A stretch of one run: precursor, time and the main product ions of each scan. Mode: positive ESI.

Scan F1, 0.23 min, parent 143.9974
dominant [>60%]: [79.0182 84.9599]
major [25-60%]: [88.0233]
minor [5-25%]: [56.9653 70.0130 102.9705]
trace [<5%]: [81.0145]

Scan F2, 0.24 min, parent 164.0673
dominant [>60%]: [62.9822 104.9926 120.0037]
major [25-60%]: [100.0246]
minor [5-25%]: [60.0813 82.0140 96.9220 101.0253 104.0426 118.0353]
trace [<5%]: [61.0846 102.0552 103.0392 123.0409]

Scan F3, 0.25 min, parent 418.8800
dominant [>60%]: [381.0263]
major [25-60%]: [199.9915 382.0296]
minor [5-25%]: [62.9822 255.0331 269.0487 323.0207 337.0364 359.0443 375.0092 383.0315]
trace [<5%]: [80.9481 96.9220 200.9950]

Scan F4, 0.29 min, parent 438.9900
dominant [>60%]: [403.0084]
minor [5-25%]: [135.0034 199.9915 381.0279 404.0115]
trace [<5%]: [62.9822]

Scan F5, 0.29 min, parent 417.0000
dominant [>60%]: [381.0265]
major [25-60%]: [199.9915]
minor [5-25%]: [62.9822 96.9220 255.0332 269.0488 323.0207 337.0364 359.0444 382.0298]

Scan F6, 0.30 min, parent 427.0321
dominant [>60%]: [381.0266]
major [25-60%]: [199.9915]
minor [5-25%]: [62.9822 96.9220 135.0034 255.0332 323.0208 337.0364 382.0299]
trace [<5%]: [191.0410]

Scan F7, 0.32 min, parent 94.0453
dominant [>60%]: [71.0295]
minor [5-25%]: [56.9654 61.0402 72.0283 77.0131 80.0347]
trace [<5%]: [62.0243 78.0372 81.0334]

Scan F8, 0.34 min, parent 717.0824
dominant [>60%]: [315.0804]
major [25-60%]: [199.9915 337.0624 359.0444 381.0266]
minor [5-25%]: [132.0037 203.0534 203.0777 204.0250 255.0333 269.0489 316.0838 337.0369 403.0082]

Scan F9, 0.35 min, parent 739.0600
dominant [>60%]: [199.9915 315.0804]
major [25-60%]: [381.0290 403.0082]
minor [5-25%]: [80.9482 203.0533 204.0249 255.0333 269.0486 316.0831 337.0370 337.0621 359.0444 739.0643]

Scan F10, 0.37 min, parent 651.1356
dominant [>60%]: [315.0803]
major [25-60%]: [359.0445]
minor [5-25%]: [269.0488 316.0837]
trace [<5%]: [360.0481]

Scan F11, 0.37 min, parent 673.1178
dominant [>60%]: [315.0803 337.0622]
major [25-60%]: [381.0264]
minor [5-25%]: [199.9914 204.0249 316.0837 338.0655]
trace [<5%]: [132.0036 182.0428 203.0775 247.0667 279.0567 359.0442 382.0298]

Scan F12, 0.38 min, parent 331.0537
dominant [>60%]: [331.0554]
major [25-60%]: [225.0551 243.0656 287.0555]
minor [5-25%]: [56.9653 125.1078 164.0233 199.0763 217.0863 261.0762 269.0448 288.0591 305.0661]
trace [<5%]: [200.0239]

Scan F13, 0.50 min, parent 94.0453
dominant [>60%]: [71.0295]
minor [5-25%]: [72.0282 80.0347]
trace [<5%]: [62.0243 81.0334]

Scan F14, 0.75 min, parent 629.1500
dominant [>60%]: [337.0625]
minor [5-25%]: [160.0608 204.0249 293.0981 315.0806 338.0663]
trace [<5%]: [132.0663 203.0775]

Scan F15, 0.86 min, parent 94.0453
dominant [>60%]: [71.0295]
minor [5-25%]: [72.0283 80.0347]
trace [<5%]: [62.0243 67.0547 81.0335]

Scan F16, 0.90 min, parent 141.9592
dominant [>60%]: [79.0182]
major [25-60%]: [88.0233]
minor [5-25%]: [56.9654 70.0130 84.9599]

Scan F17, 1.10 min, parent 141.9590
dominant [>60%]: [79.0181]
major [25-60%]: [88.0233]
minor [5-25%]: [56.9653 70.0129 84.9598]

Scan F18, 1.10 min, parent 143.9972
dominant [>60%]: [79.0181]
major [25-60%]: [84.9598 88.0233]
minor [5-25%]: [56.9653 70.0129 99.0442 102.9704 122.0196]
trace [<5%]: [81.0145 85.0285 98.0602 120.9812]

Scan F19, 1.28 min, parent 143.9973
dominant [>60%]: [79.0181]
major [25-60%]: [84.9599 88.0233]
minor [5-25%]: [56.9653 70.0129 99.0442 102.9704 122.0196]
trace [<5%]: [81.0145 85.0286 120.9812]

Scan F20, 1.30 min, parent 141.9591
dominant [>60%]: [79.0181]
major [25-60%]: [88.0233]
minor [5-25%]: [56.9653 70.0129 84.9598]

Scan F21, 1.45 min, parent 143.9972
dominant [>60%]: [79.0181]
major [25-60%]: [84.9598 88.0233]
minor [5-25%]: [56.9653 70.0129 99.0442 102.9704 122.0196]
trace [<5%]: [81.0145]

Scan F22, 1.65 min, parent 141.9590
dominant [>60%]: [79.0181]
major [25-60%]: [88.0233]
minor [5-25%]: [56.9653 70.0129]

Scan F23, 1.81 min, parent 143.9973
dominant [>60%]: [79.0181]
major [25-60%]: [88.0233]
minor [5-25%]: [56.9653 70.0129 84.9599 122.0196]
trace [<5%]: [81.0145]

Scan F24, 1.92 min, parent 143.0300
dominant [>60%]: [79.0181]
major [25-60%]: [88.0233]
minor [5-25%]: [56.9653 70.0129 84.9599]

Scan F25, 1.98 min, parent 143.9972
dominant [>60%]: [79.0181]
major [25-60%]: [88.0233]
minor [5-25%]: [56.9653 70.0130 84.9599]
trace [<5%]: [81.0145 99.0442 122.0196]

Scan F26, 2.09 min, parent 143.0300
dominant [>60%]: [79.0181]
major [25-60%]: [88.0232]
minor [5-25%]: [56.9653 70.0129]
trace [<5%]: [84.9598]

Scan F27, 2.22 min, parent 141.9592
dominant [>60%]: [79.0181]
major [25-60%]: [88.0233]
minor [5-25%]: [56.9653 70.0129]

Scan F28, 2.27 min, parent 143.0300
dominant [>60%]: [79.0181]
major [25-60%]: [88.0233]
minor [5-25%]: [56.9653 70.0129]

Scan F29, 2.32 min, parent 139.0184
dominant [>60%]: [56.9653 74.0968]
minor [5-25%]: [97.9916 98.9844 114.0893 116.9665]
trace [<5%]: [94.0653 99.0556 113.9641 116.9723]

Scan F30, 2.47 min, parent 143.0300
dominant [>60%]: [79.0181]
major [25-60%]: [88.0233]
minor [5-25%]: [56.9653 70.0129]

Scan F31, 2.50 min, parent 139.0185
dominant [>60%]: [56.9653]
major [25-60%]: [74.0968]
minor [5-25%]: [97.9916 98.9844 113.9641]
trace [<5%]: [72.9375 99.0554 110.0603 111.0555 112.0397 114.0892 116.0023 116.9666 116.9722]

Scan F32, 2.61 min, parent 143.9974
dominant [>60%]: [79.0182]
major [25-60%]: [88.0233]
minor [5-25%]: [56.9653 70.0130]
trace [<5%]: [81.0146 122.0197]

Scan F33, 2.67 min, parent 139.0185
dominant [>60%]: [56.9654]
major [25-60%]: [74.0968]
minor [5-25%]: [97.9915 98.9844 113.9641]
trace [<5%]: [72.9375 99.0556 114.0894 116.0023 116.9665 116.9723 121.0402]

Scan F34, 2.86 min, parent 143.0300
dominant [>60%]: [79.0181]
major [25-60%]: [88.0232]
minor [5-25%]: [56.9653 70.0129]

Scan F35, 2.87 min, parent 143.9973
dominant [>60%]: [79.0181]
major [25-60%]: [88.0233]
minor [5-25%]: [56.9653 70.0129]
trace [<5%]: [81.0145 102.0340]

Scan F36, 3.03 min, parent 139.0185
dominant [>60%]: [56.9654]
major [25-60%]: [74.0968]
minor [5-25%]: [97.9916 98.9844]
trace [<5%]: [72.9375 99.0555 111.0557 113.9641 114.0894 116.0023 116.9666 116.9722 121.0401]

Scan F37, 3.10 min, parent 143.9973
dominant [>60%]: [79.0182]
major [25-60%]: [88.0233]
minor [5-25%]: [56.9653 70.0130]
trace [<5%]: [81.0146 102.0341 122.0197]

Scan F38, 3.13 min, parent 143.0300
dominant [>60%]: [79.0181]
major [25-60%]: [88.0233]
minor [5-25%]: [56.9653 70.0129]
trace [<5%]: [102.0340]

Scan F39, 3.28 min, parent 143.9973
dominant [>60%]: [79.0181]
major [25-60%]: [88.0233]
minor [5-25%]: [56.9653 70.0129]
trace [<5%]: [81.0145 102.0340 122.0196]

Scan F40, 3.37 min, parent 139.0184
dominant [>60%]: [56.9653 74.0968]
minor [5-25%]: [97.9916 98.9844 113.9641 116.9722]
trace [<5%]: [72.9375 98.0715 99.0555 114.0894 116.0023 121.0400]

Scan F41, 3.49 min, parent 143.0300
dominant [>60%]: [79.0181]
major [25-60%]: [88.0232]
minor [5-25%]: [56.9653 70.0129]
trace [<5%]: [102.0340]

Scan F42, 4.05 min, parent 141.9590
dominant [>60%]: [79.0181]
major [25-60%]: [88.0232]
minor [5-25%]: [56.9653 70.0129]
trace [<5%]: [102.0340]

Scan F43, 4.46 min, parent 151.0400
dominant [>60%]: [87.0042]
major [25-60%]: [88.0043 110.0203 111.0205 113.9640]
minor [5-25%]: [77.9989 88.0232 89.0020 96.0094 97.0097 100.0140 115.9644 131.9747 133.9751]

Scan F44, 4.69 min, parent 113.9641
dominant [>60%]: [71.0295]
minor [5-25%]: [72.0283 80.0347 87.0919 94.0453]
trace [<5%]: [58.0657 59.0609 62.0242 68.0499 70.0655 74.0604 100.0246]

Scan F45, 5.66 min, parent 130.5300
dominant [>60%]: [87.0042]
major [25-60%]: [88.0044 113.9641]
minor [5-25%]: [77.9990 86.0966 96.0095 97.0097 110.0204 111.0206 115.9644]
trace [<5%]: [99.0140]

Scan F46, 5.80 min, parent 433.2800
dominant [>60%]: [184.0740 216.1386 433.2856]
major [25-60%]: [231.1493 375.2068 418.2574]
minor [5-25%]: [86.0966 188.1078 203.1188 216.1267 376.2109 377.2229 417.2556]
trace [<5%]: [214.1234]

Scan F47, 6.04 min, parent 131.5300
dominant [>60%]: [87.0042 88.0044 97.0097]
major [25-60%]: [86.0965 89.0020 98.0074 111.0205 113.9640 115.9644]
minor [5-25%]: [77.9990 96.0095 110.0204 112.0182 117.9598]

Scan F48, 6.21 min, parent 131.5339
dominant [>60%]: [88.0044 97.0097]
major [25-60%]: [86.0966 87.0042 89.0021 98.0074 111.0206 113.9641 115.9645]
minor [5-25%]: [96.0095 100.0138 106.0148 112.0182 117.9598]

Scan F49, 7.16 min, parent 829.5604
dominant [>60%]: [184.0741]
major [25-60%]: [86.0966]
minor [5-25%]: [125.0003 146.9823]
trace [<5%]: [60.0813 185.0774]

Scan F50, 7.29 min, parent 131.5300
dominant [>60%]: [88.0044 97.0097]
major [25-60%]: [89.0021 111.0206 115.9644]
minor [5-25%]: [86.0966 87.0042 98.0075 112.0183 113.9640 117.9599]
trace [<5%]: [100.0141 116.9721]

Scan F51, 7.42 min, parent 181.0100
dominant [>60%]: [116.9723 139.9885]
minor [5-25%]: [98.9615 118.9677 140.9964 141.9838 148.9622 171.9780]
trace [<5%]: [57.9353 114.9566 125.9727]

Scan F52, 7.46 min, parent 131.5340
dominant [>60%]: [88.0044 97.0097]
major [25-60%]: [89.0021 98.0074 111.0205 115.9644]
minor [5-25%]: [86.0966 87.0042 100.0141 112.0182 113.9641 117.9599]
trace [<5%]: [106.0151 116.9722]

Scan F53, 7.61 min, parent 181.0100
dominant [>60%]: [116.9723 139.9885]
minor [5-25%]: [98.9615 118.9678 140.9964 141.9838 148.9621 171.9780]
trace [<5%]: [57.9353 125.9726]

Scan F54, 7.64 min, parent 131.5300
dominant [>60%]: [88.0044 97.0097]
major [25-60%]: [89.0021 98.0074 111.0205 115.9645]
minor [5-25%]: [86.0966 87.0042 100.0141 106.0150 112.0183 113.9641 116.9724 117.9598]

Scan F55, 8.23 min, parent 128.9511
dominant [>60%]: [87.0042]
major [25-60%]: [113.9640]
minor [5-25%]: [77.9990 86.0065 96.0094]
trace [<5%]: [111.9686]

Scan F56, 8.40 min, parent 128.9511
dominant [>60%]: [87.0042]
major [25-60%]: [113.9640]
minor [5-25%]: [77.9990 86.0066 96.0094]
trace [<5%]: [84.0446 111.9686]

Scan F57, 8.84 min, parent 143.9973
dominant [>60%]: [79.0181]
major [25-60%]: [84.9599 88.0233]
minor [5-25%]: [56.9653 70.0129 99.0442 102.9705 120.9812 121.9665 122.0196]
trace [<5%]: [81.0145 120.0240]

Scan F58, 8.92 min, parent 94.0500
dominant [>60%]: [71.0294]
major [25-60%]: [80.0346]
minor [5-25%]: [67.0546 72.0282]
trace [<5%]: [81.0334]

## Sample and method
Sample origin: Mus musculus
Instrument: Q Exactive
Preparation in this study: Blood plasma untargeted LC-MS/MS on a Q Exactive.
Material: blood plasma
Time: 10 weeks
Data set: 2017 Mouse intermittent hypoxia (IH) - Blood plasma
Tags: intermittent hypoxia, Blood plasma
